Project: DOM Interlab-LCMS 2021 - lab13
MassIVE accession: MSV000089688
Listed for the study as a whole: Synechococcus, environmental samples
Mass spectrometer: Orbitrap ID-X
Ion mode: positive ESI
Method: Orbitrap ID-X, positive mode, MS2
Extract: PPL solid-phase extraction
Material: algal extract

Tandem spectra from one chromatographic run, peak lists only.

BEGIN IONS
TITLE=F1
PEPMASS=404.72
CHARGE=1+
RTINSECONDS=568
81.15 2
83.17 2
97.20 8
107.19 2
109.21 3
125.22 9
136.25 65
137.18 3
137.25 4
173.54 4
189.30 2
387.62 2
404.72 100
END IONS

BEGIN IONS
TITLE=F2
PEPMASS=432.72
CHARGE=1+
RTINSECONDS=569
67.12 11
93.16 15
108.84 9
109.21 19
123.18 100
125.22 28
136.20 97
136.21 34
142.95 10
146.85 11
149.24 9
153.24 12
164.27 11
173.54 14
293.50 10
339.46 9
432.67 13
432.73 95
END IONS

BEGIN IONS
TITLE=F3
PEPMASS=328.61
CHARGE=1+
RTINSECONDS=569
69.14 10
99.08 5
100.21 99
113.17 11
114.24 88
116.22 10
128.27 100
170.29 28
173.54 17
182.33 37
202.34 13
203.33 19
214.39 95
215.40 12
242.45 9
283.17 3
328.59 9
328.61 30
END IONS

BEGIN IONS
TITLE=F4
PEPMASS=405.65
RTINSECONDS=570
83.17 4
95.18 6
107.19 4
109.21 6
125.22 5
136.25 13
137.18 100
137.25 4
138.19 4
173.54 17
251.45 4
387.62 36
388.63 7
405.59 6
405.63 5
405.65 34
405.69 6
405.72 35
END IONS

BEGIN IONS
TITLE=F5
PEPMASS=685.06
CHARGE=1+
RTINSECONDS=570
141.27 5
155.26 21
173.54 7
223.43 10
251.45 8
325.56 100
326.56 23
343.59 10
344.59 3
END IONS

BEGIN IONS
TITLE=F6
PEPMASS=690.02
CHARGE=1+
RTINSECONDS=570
87.61 2
87.61 2
118.29 2
173.53 3
173.54 14
173.56 2
276.45 2
449.33 2
527.81 14
528.81 4
634.05 2
690.02 100
690.09 4
END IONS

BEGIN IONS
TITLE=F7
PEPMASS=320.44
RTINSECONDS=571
95.18 14
113.14 16
123.17 26
124.20 16
173.55 20
189.28 16
207.31 24
219.27 12
225.29 25
243.32 55
261.35 26
279.37 74
279.49 12
302.47 12
303.40 17
320.50 17
320.54 18
320.58 100
END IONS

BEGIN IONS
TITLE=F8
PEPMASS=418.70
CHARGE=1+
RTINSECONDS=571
71.16 13
85.19 7
101.16 9
111.15 18
121.22 5
129.18 21
136.20 100
147.21 15
149.17 21
173.54 32
183.28 17
201.31 59
329.49 9
377.57 6
401.61 44
402.62 8
418.65 9
418.70 72
END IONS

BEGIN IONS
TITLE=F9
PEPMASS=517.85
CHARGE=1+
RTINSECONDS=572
72.08 5
86.77 5
87.20 6
91.41 6
117.01 5
136.14 5
137.18 12
173.55 27
184.08 5
206.08 5
221.32 100
222.33 8
278.83 6
327.92 6
446.22 6
517.75 11
517.79 11
517.85 44
END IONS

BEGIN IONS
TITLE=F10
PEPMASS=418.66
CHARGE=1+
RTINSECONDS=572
71.16 19
101.16 17
111.15 34
129.18 49
136.20 62
147.21 39
149.17 32
149.24 7
173.55 22
183.28 23
201.31 100
323.61 6
329.49 24
371.27 7
384.96 7
401.61 75
418.64 8
418.70 47
END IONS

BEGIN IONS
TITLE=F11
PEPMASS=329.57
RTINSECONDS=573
69.14 8
81.15 9
99.08 5
123.20 15
125.22 13
128.27 100
129.27 74
141.23 10
170.29 30
173.54 10
182.30 8
188.05 3
200.36 18
201.37 23
202.34 17
203.33 23
329.50 12
329.61 15
END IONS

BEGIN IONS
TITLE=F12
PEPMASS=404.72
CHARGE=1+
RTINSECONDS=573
71.16 5
81.16 3
85.19 4
109.21 4
113.21 4
127.24 4
136.25 34
137.18 100
137.25 15
138.19 11
173.53 6
173.54 16
210.02 3
275.44 4
289.50 3
365.50 3
387.62 7
END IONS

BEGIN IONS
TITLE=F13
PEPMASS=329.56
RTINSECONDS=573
81.15 14
95.18 16
123.20 22
125.22 14
128.27 100
129.27 72
141.23 14
146.85 5
146.86 5
170.29 21
173.54 10
187.28 11
200.36 21
201.37 21
202.34 17
203.33 12
329.59 11
329.61 19
END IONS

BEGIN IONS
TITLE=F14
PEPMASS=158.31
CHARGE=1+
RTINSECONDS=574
51.05 2
53.45 2
57.13 22
58.12 3
63.69 2
69.03 2
75.47 2
78.13 2
79.74 2
82.80 2
91.69 2
95.18 4
95.68 2
100.17 3
102.19 30
128.59 2
158.25 11
158.31 100
END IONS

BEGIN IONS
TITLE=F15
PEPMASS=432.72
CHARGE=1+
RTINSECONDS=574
71.16 6
71.65 4
96.14 4
97.20 4
99.14 5
102.60 4
109.21 5
123.18 19
129.32 4
131.69 4
136.20 100
139.21 4
150.23 5
173.54 8
299.14 4
387.65 4
432.67 8
432.73 68
END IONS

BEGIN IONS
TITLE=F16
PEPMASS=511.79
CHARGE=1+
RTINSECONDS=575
71.71 2
93.16 2
109.21 9
116.51 2
120.58 2
125.22 3
127.24 3
138.14 2
173.54 18
173.55 4
323.46 2
476.71 4
493.76 2
494.74 18
495.75 7
511.74 2
511.79 100
511.83 3
END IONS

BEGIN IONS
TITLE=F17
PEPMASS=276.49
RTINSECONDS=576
67.12 18
89.15 94
107.19 17
109.21 11
121.22 13
129.84 7
133.22 27
139.25 12
149.24 23
151.25 100
159.14 6
167.27 78
173.54 31
195.29 35
213.32 26
227.35 30
276.51 38
276.55 23
END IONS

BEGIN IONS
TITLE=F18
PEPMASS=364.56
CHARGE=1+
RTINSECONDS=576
71.16 12
89.15 12
107.19 9
109.21 9
120.20 11
123.20 11
146.85 8
151.23 24
151.25 12
173.54 11
179.28 62
187.28 9
212.33 8
347.53 10
364.56 100
364.61 12
364.65 12
364.68 11
END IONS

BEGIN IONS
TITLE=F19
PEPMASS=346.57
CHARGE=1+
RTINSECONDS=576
81.15 10
89.03 4
109.21 10
111.15 16
123.20 17
151.22 10
153.28 14
163.27 24
173.54 28
181.30 35
187.28 9
191.30 43
209.32 14
213.91 4
227.35 100
311.49 10
329.52 9
346.62 58
END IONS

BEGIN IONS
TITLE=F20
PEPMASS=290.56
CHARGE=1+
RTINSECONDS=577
57.13 5
74.13 6
81.15 4
88.16 6
105.14 3
118.20 4
122.20 6
163.27 7
173.54 8
232.31 8
238.16 2
242.49 40
250.33 5
250.43 9
273.46 7
290.50 4
290.54 16
290.56 100
END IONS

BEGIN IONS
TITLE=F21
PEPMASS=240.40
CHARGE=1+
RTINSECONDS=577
152.29 4
173.54 14
180.32 100
208.34 4
240.40 14
240.41 6
END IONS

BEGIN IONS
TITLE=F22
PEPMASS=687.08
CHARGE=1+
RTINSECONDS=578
173.54 5
173.55 20
217.41 6
271.50 19
272.50 5
327.58 100
328.58 23
345.61 4
END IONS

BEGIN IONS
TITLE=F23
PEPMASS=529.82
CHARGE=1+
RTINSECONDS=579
83.91 5
89.89 5
166.90 5
173.53 11
173.54 32
187.27 6
194.01 5
194.47 5
251.41 6
278.08 6
284.26 7
323.01 6
365.76 5
430.07 6
480.07 6
529.76 6
529.77 5
529.82 100
END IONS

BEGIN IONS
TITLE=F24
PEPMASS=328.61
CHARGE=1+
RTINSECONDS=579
69.14 12
95.18 9
109.21 13
111.23 9
121.22 7
127.24 12
142.30 39
143.30 41
146.85 6
146.86 6
154.28 34
155.28 28
173.54 10
186.33 98
187.34 100
191.33 8
277.49 12
295.52 33
END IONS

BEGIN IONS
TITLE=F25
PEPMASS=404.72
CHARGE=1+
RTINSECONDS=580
67.12 1
69.14 2
83.17 7
93.16 2
108.19 13
109.21 2
111.19 3
113.17 9
125.22 2
136.25 48
137.25 4
173.54 4
225.34 3
257.39 2
404.61 2
404.68 9
404.72 100
404.75 2
END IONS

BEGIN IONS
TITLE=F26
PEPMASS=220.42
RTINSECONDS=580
54.80 2
55.99 6
79.62 1
85.70 1
86.35 1
91.34 2
97.06 6
98.66 1
115.09 16
120.20 2
138.12 13
153.85 1
157.15 1
173.54 3
179.28 5
220.35 4
220.39 2
220.42 100
END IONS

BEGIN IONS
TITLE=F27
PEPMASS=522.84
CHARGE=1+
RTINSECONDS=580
78.98 7
81.15 10
95.18 12
105.38 6
117.14 7
121.22 6
121.33 6
123.49 8
146.85 7
162.90 6
173.54 7
173.55 8
251.45 19
252.45 9
284.19 6
315.72 6
325.56 100
326.56 26
END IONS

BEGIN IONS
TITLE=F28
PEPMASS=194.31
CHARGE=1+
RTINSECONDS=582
58.12 23
71.03 6
76.16 3
89.04 3
104.57 3
107.16 12
110.07 4
112.08 11
112.10 8
130.11 3
130.15 5
134.19 4
135.18 92
149.21 15
173.54 8
176.28 5
194.31 100
194.35 4
END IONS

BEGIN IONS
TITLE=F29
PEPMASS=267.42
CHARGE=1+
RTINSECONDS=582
61.10 4
83.17 4
95.14 5
100.21 14
101.22 9
103.14 10
109.17 3
143.26 4
144.26 3
165.29 35
193.28 9
225.42 20
226.42 100
249.40 16
267.42 23
END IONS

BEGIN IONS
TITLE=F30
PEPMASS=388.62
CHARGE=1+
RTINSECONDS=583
69.14 8
95.18 8
109.21 12
111.15 8
127.16 8
129.18 9
149.17 8
169.22 13
173.54 61
251.41 10
281.42 100
282.42 10
303.46 25
335.52 22
351.56 16
353.55 17
388.58 27
388.67 21
END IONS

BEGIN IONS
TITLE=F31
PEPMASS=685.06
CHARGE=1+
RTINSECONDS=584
107.19 3
109.21 5
121.22 4
173.54 7
173.55 4
205.40 10
233.42 8
251.45 5
325.56 100
326.56 26
343.59 8
END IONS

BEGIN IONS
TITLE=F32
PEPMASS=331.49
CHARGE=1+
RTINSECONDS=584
69.14 21
95.18 4
111.23 16
121.22 6
132.94 3
139.25 7
149.21 16
173.54 18
257.38 5
271.41 76
290.30 4
299.44 51
300.44 7
303.47 10
331.49 100
331.52 13
331.54 12
331.57 6
END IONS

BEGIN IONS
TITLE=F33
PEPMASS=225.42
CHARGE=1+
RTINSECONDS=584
55.11 5
61.10 13
83.17 11
100.21 32
143.26 12
225.42 100
END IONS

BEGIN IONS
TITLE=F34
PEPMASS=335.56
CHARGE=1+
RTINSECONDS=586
69.14 25
81.15 23
83.17 21
95.18 31
97.20 20
101.16 54
109.21 22
129.18 41
133.23 15
217.41 31
223.35 26
235.44 28
241.34 32
259.37 100
319.45 29
335.56 24
END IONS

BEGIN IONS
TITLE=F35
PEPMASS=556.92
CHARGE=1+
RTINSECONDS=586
81.15 5
109.21 6
121.22 5
173.54 25
217.41 25
218.41 10
229.37 7
235.44 31
236.44 5
271.50 9
279.37 12
309.55 9
327.58 100
328.58 30
359.64 27
360.64 11
377.66 8
556.83 5
END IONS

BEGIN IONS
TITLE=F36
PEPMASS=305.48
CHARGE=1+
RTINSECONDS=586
137.20 10
143.23 9
146.85 7
158.21 9
159.27 11
161.26 23
189.28 11
190.32 13
199.35 17
217.37 39
229.35 45
245.40 31
259.43 31
264.46 13
287.45 100
305.48 49
305.51 9
305.56 36
END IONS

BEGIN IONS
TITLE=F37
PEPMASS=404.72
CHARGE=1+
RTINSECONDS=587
85.19 7
95.18 3
108.19 4
109.21 2
113.21 6
127.24 2
136.25 54
137.25 4
139.21 2
167.24 2
173.54 9
181.27 9
199.29 2
404.68 3
404.72 100
END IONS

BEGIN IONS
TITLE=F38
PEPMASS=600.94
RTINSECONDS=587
83.17 15
95.18 17
109.21 19
121.22 19
135.25 15
173.29 17
173.55 19
229.37 46
247.49 41
265.52 100
266.52 23
283.54 16
339.63 88
340.63 32
357.65 79
358.66 22
403.62 96
404.63 22
END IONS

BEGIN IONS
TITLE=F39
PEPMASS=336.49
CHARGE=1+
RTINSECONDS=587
95.18 14
101.16 62
129.18 55
131.19 14
151.26 9
173.54 6
199.29 11
205.33 17
213.31 6
218.41 6
223.35 22
241.34 33
259.37 100
260.37 9
319.45 29
336.55 27
END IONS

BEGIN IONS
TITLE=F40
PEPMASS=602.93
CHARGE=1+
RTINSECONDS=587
95.18 10
107.19 10
109.21 12
133.23 31
137.18 7
146.85 10
173.55 12
229.37 24
241.43 18
259.46 23
265.52 11
277.49 32
313.50 28
351.60 100
352.61 17
387.61 60
388.62 25
405.62 23
END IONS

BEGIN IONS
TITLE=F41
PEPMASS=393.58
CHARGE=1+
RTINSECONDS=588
81.15 2
95.18 4
105.17 2
121.22 3
136.21 2
149.17 3
173.54 11
191.30 3
205.33 2
207.34 2
322.57 5
338.43 7
388.40 2
393.55 4
393.58 100
393.61 6
393.65 4
393.70 8
END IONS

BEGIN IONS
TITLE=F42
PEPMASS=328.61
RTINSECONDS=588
69.14 3
81.15 3
95.18 11
97.20 6
140.25 25
172.30 100
173.31 7
328.61 8
END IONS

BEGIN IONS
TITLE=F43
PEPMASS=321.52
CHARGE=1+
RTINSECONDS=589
146.85 7
146.85 8
163.27 14
173.54 13
177.27 13
181.28 13
199.31 48
217.34 14
233.38 22
253.41 22
261.44 14
271.44 74
280.37 16
289.47 100
290.47 14
321.52 21
321.58 21
321.61 15
END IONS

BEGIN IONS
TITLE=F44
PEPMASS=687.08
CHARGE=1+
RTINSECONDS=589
173.54 21
271.50 13
327.58 100
328.58 22
345.61 8
END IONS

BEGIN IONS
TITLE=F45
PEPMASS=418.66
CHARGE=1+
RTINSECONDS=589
71.16 16
101.16 16
111.15 30
122.22 14
129.18 39
147.21 16
149.17 19
150.28 35
173.54 14
173.55 8
183.28 20
201.31 74
329.49 14
401.62 47
402.62 11
418.68 8
418.71 10
418.75 100
END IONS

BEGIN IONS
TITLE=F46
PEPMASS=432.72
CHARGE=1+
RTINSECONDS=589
80.76 3
89.15 4
108.02 3
109.21 4
109.97 3
113.67 3
135.21 3
136.20 84
139.51 4
143.25 3
149.24 3
150.24 6
164.26 39
173.54 27
212.51 3
371.32 3
432.67 5
432.73 100
END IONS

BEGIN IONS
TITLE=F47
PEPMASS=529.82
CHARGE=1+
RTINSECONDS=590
90.82 3
93.00 3
129.43 3
143.03 3
151.73 3
165.74 3
172.14 3
173.54 15
173.55 5
179.53 3
193.33 3
234.30 3
248.59 3
262.43 3
486.52 4
529.78 6
529.82 100
529.89 6
END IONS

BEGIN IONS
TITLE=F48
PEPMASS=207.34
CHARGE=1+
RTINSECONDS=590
55.11 17
57.13 32
85.04 100
89.15 49
103.07 29
107.19 25
109.17 13
119.20 31
123.20 24
126.11 27
147.26 45
149.24 21
151.23 34
165.29 13
171.29 19
189.31 21
207.34 73
207.36 14
END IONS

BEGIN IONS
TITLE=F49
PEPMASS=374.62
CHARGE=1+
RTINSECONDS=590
85.11 10
125.22 16
139.21 12
139.25 12
157.24 12
173.54 46
185.30 18
203.33 12
217.34 14
217.36 10
235.37 16
289.47 16
307.50 22
325.52 100
326.53 14
339.55 31
357.58 21
374.68 18
END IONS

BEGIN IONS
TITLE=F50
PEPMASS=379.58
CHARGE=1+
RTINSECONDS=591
97.16 25
101.16 35
107.19 46
115.19 49
121.22 27
127.24 32
127.28 25
147.26 34
155.49 26
173.54 58
173.55 80
179.28 47
317.53 34
335.55 62
347.53 30
359.38 100
363.58 75
373.24 26
END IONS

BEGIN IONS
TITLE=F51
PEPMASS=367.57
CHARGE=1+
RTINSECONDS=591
101.16 3
109.21 3
125.22 3
143.21 3
153.24 28
173.54 4
195.30 100
196.30 10
213.32 3
327.40 21
367.57 4
367.61 4
367.66 12
END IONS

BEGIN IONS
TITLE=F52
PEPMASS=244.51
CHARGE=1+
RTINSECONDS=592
56.16 4
57.13 21
62.12 21
63.77 5
68.85 4
71.16 9
88.07 4
95.18 5
97.38 4
132.07 4
146.83 4
146.84 4
173.54 7
175.15 5
204.34 6
244.41 4
244.45 9
244.51 100
END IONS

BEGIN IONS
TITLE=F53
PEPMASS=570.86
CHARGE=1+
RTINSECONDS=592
81.15 18
95.18 18
109.21 12
121.22 11
123.24 10
135.25 11
147.26 8
151.30 10
161.29 10
173.54 16
217.41 77
218.41 20
235.44 100
236.44 27
309.55 30
327.58 29
535.79 10
536.79 5
END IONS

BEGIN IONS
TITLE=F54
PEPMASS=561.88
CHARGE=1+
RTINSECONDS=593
73.76 3
73.76 3
103.74 3
137.18 5
140.43 3
149.38 3
173.54 12
173.55 6
265.39 3
362.99 3
365.60 3
438.14 3
561.88 100
561.92 6
END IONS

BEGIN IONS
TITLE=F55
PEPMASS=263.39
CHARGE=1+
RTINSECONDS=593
69.14 4
109.21 4
121.22 4
149.21 6
165.22 7
171.29 4
173.55 5
175.29 4
189.31 5
193.24 61
207.27 9
217.34 11
232.85 3
245.36 5
263.39 100
263.42 7
263.51 5
263.54 6
END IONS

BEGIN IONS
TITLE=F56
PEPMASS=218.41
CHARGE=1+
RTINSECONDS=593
55.99 6
88.16 5
92.14 10
93.15 5
97.06 6
106.17 7
113.09 3
115.09 20
133.11 4
173.54 4
173.54 9
177.15 37
195.18 3
218.22 3
218.33 6
218.37 4
218.41 100
218.43 25
END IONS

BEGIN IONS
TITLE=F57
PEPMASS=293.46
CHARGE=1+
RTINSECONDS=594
81.15 49
95.18 25
99.14 43
101.16 20
109.17 60
109.21 22
123.20 31
127.16 12
137.23 34
151.26 33
165.25 41
173.54 24
183.28 100
184.94 6
229.33 32
275.47 23
293.46 26
293.52 64
END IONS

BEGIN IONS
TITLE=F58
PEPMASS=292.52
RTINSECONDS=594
81.15 11
95.14 4
99.14 10
101.16 4
109.17 12
109.21 4
119.20 4
123.20 8
127.17 3
137.23 7
165.25 8
173.54 4
183.28 17
211.31 4
229.33 5
251.30 11
292.52 100
292.55 9
END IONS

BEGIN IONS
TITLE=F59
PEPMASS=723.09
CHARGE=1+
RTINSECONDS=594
85.11 5
95.18 7
109.21 6
135.25 6
151.30 5
173.54 15
217.41 29
218.41 9
235.44 43
236.44 7
309.55 12
327.58 19
345.56 15
363.59 100
364.59 24
381.62 18
382.62 6
723.16 4
END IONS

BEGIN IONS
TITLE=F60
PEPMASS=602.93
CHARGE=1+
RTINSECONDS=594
95.18 8
121.22 9
133.23 12
147.26 9
173.54 24
201.09 3
231.44 9
241.43 12
259.46 27
277.49 31
313.50 20
351.60 100
352.61 27
369.63 10
387.61 72
388.62 21
405.64 10
602.94 4
END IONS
